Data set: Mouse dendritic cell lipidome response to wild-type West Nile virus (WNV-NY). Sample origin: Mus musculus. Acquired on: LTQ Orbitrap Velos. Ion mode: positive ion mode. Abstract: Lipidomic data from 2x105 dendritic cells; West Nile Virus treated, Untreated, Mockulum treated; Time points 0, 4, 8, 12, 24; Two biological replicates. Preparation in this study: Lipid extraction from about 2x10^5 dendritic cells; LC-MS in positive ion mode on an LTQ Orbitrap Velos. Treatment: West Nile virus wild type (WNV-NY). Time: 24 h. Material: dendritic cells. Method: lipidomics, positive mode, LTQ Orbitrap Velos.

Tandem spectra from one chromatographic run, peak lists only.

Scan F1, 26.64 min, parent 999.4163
1. 943.337	100
2. 887.299	22
3. 511.186	74
4. 455.159	100

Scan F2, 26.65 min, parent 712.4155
1. 703.435	6
2. 695.418	71
3. 433.153	100
4. 377.172	4
5. 280.242	44
6. 263.298	7
7. 245.173	8

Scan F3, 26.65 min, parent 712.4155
1. 703.744	6
2. 695.375	70
3. 434.326	5
4. 433.187	100
5. 377.146	5
6. 280.236	52
7. 263.196	13
8. 245.186	7

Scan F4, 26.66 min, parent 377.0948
1. 321.006	100
2. 279.088	21
3. 223.011	6

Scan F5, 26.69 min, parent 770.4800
1. 761.618	12
2. 753.208	29
3. 752.425	23
4. 748.123	9
5. 743.275	13
6. 738.569	21
7. 714.354	100
8. 713.471	10
9. 711.777	11
10. 682.340	21
11. 630.862	9
12. 629.530	23
13. 581.567	12
14. 580.297	14
15. 564.331	11
16. 552.328	8
17. 493.369	9
18. 491.346	30
19. 338.220	77
20. 336.217	9
21. 282.168	11
22. 261.767	8

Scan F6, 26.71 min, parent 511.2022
1. 511.203	49
2. 455.139	100

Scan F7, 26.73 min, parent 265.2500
1. 247.231	100
2. 246.275	30
3. 245.247	8
4. 190.185	5
5. 177.119	6
6. 166.154	7
7. 165.189	7
8. 164.191	11
9. 162.150	6
10. 151.135	11
11. 150.074	10
12. 149.155	5
13. 148.145	5
14. 138.167	6
15. 137.123	7
16. 124.085	9
17. 123.123	5
18. 122.150	7
19. 121.136	6
20. 110.087	9
21. 95.083	9
22. 81.087	5

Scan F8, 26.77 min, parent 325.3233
1. 253.219	100
2. 188.935	44
3. 171.959	37
4. 135.118	53
5. 126.953	35
6. 115.969	42
7. 113.017	32
8. 109.101	46
9. 97.102	60
10. 95.086	58

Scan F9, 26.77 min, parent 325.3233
1. 307.326	83
2. 289.277	18
3. 281.344	10
4. 279.235	17
5. 271.219	14
6. 269.169	8
7. 261.232	16
8. 253.213	100
9. 235.256	14
10. 217.189	12
11. 195.084	6
12. 191.126	6
13. 167.194	5
14. 165.159	7
15. 163.182	4
16. 137.070	7

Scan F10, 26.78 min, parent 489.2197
1. 489.220	90
2. 433.157	75
3. 403.145	4
4. 377.094	100
5. 347.083	9
6. 321.031	74
7. 175.017	6
8. 165.032	13
9. 147.022	26
10. 117.011	25

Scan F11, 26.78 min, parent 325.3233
1. 308.245	7
2. 307.326	84
3. 280.308	23
4. 279.337	11
5. 271.205	8
6. 267.306	5
7. 253.278	100
8. 235.202	28
9. 185.147	6
10. 177.217	5
11. 141.188	10
12. 129.143	5

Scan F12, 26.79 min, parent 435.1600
1. 379.096	39
2. 378.107	100
3. 377.115	25
4. 323.026	10
5. 322.017	31
6. 321.025	21
7. 281.091	9
8. 280.095	34
9. 279.105	13
10. 245.991	7
11. 244.984	14
12. 224.024	9
13. 223.054	6
14. 216.123	12
15. 215.154	5

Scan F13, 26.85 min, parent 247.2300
1. 219.257	14
2. 218.275	15
3. 204.190	35
4. 191.220	33
5. 190.160	92
6. 177.099	44
7. 176.141	88
8. 175.220	27
9. 165.210	17
10. 164.174	44
11. 163.173	39
12. 162.140	100
13. 161.113	48
14. 152.184	6
15. 148.143	44
16. 147.074	32
17. 138.185	8
18. 136.171	21
19. 135.125	19
20. 134.139	26
21. 120.074	5
22. 109.136	11

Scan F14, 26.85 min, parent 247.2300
1. 218.194	24
2. 205.212	21
3. 204.158	41
4. 191.170	22
5. 190.197	64
6. 177.111	33
7. 176.132	100
8. 175.180	33
9. 164.164	34
10. 163.068	38
11. 162.213	86
12. 161.095	46
13. 150.126	20
14. 149.114	41
15. 148.074	67
16. 147.148	32
17. 138.140	18
18. 135.083	20
19. 134.077	32
20. 133.074	29
21. 124.067	18
22. 122.088	19

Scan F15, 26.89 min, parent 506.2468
1. 489.235	100
2. 488.281	12
3. 433.256	4

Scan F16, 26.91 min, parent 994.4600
1. 977.679	46
2. 976.450	76
3. 966.283	84
4. 962.835	30
5. 949.424	36
6. 926.829	22
7. 919.698	17
8. 918.564	15
9. 898.664	34
10. 891.778	17
11. 750.063	41
12. 715.360	100
13. 714.485	28
14. 656.283	23
15. 648.811	49
16. 581.381	26
17. 578.203	29
18. 536.309	15
19. 506.392	45
20. 505.184	18
21. 458.949	24
22. 436.172	80

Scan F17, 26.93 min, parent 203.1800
1. 175.109	17
2. 161.109	46
3. 147.075	100
4. 135.034	5
5. 133.074	100
6. 121.049	26
7. 119.045	53
8. 107.060	7
9. 95.089	5
10. 81.045	5

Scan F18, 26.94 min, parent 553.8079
1. 537.533	10
2. 536.452	82
3. 535.357	100
4. 525.605	99
5. 521.529	10
6. 518.187	29
7. 510.535	16
8. 509.590	13
9. 508.855	18
10. 507.359	10
11. 498.117	11
12. 497.290	23
13. 491.398	11
14. 485.559	16
15. 481.513	27
16. 454.265	10
17. 414.659	34
18. 413.960	64
19. 409.349	40
20. 362.344	9
21. 354.217	14
22. 274.016	14

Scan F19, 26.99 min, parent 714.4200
1. 714.422	18
2. 697.626	9
3. 696.531	5
4. 621.351	4
5. 574.255	4
6. 435.169	90
7. 434.164	96
8. 433.123	60
9. 379.149	12
10. 378.105	31
11. 377.167	25
12. 282.216	48
13. 281.228	100
14. 280.234	81
15. 265.303	18
16. 264.200	24
17. 263.140	20
18. 247.207	8
19. 246.196	13
20. 245.215	16

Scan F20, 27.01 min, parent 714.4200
1. 697.568	6
2. 696.606	7
3. 678.155	5
4. 658.283	6
5. 621.435	6
6. 574.598	7
7. 435.171	100
8. 434.147	87
9. 433.113	51
10. 379.133	18
11. 378.037	29
12. 377.095	17
13. 282.242	51
14. 281.239	91
15. 280.226	74
16. 265.263	9
17. 264.248	18
18. 263.213	19
19. 247.302	7
20. 246.235	13
21. 245.257	13

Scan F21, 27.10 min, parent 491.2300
1. 491.226	100
2. 467.914	1
3. 445.654	1
4. 435.163	21
5. 434.160	4
6. 432.319	1
7. 410.468	1
8. 379.098	6
9. 378.098	2
10. 338.761	1
11. 335.362	1
12. 269.293	1
13. 191.183	1
14. 148.116	1

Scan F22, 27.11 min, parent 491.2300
1. 473.356	6
2. 435.160	100
3. 434.224	28
4. 433.266	5
5. 379.106	46
6. 378.143	24
7. 377.125	5

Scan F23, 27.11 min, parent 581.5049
1. 525.184	70
2. 469.121	32
3. 393.089	78
4. 337.026	100
5. 295.112	7
6. 239.049	17
7. 227.049	4
8. 147.118	24

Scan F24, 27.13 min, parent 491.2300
1. 435.160	100
2. 434.195	31
3. 379.086	40
4. 378.093	25
5. 377.129	4

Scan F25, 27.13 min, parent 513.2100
1. 513.208	100
2. 457.145	97
3. 456.143	30

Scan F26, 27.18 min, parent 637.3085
1. 637.310	16
2. 581.248	100
3. 525.184	31
4. 393.090	14
5. 337.026	5

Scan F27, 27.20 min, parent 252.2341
1. 249.224	33
2. 243.277	19
3. 235.200	100
4. 234.298	93
5. 224.057	32
6. 217.243	80
7. 216.146	24
8. 208.140	24
9. 193.191	8
10. 176.073	29
11. 158.115	7
12. 149.174	20
13. 122.974	27
14. 107.122	7
15. 81.077	15

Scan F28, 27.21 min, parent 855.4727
1. 726.229	100
2. 670.251	58
3. 669.619	7
4. 614.172	13

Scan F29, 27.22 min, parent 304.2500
1. 304.252	100
2. 295.857	5
3. 250.806	5
4. 185.030	5
5. 172.891	4
6. 143.981	5

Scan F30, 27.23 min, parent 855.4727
1. 782.233	4
2. 726.299	100
3. 725.446	15
4. 670.266	69
5. 669.654	8
6. 614.163	13
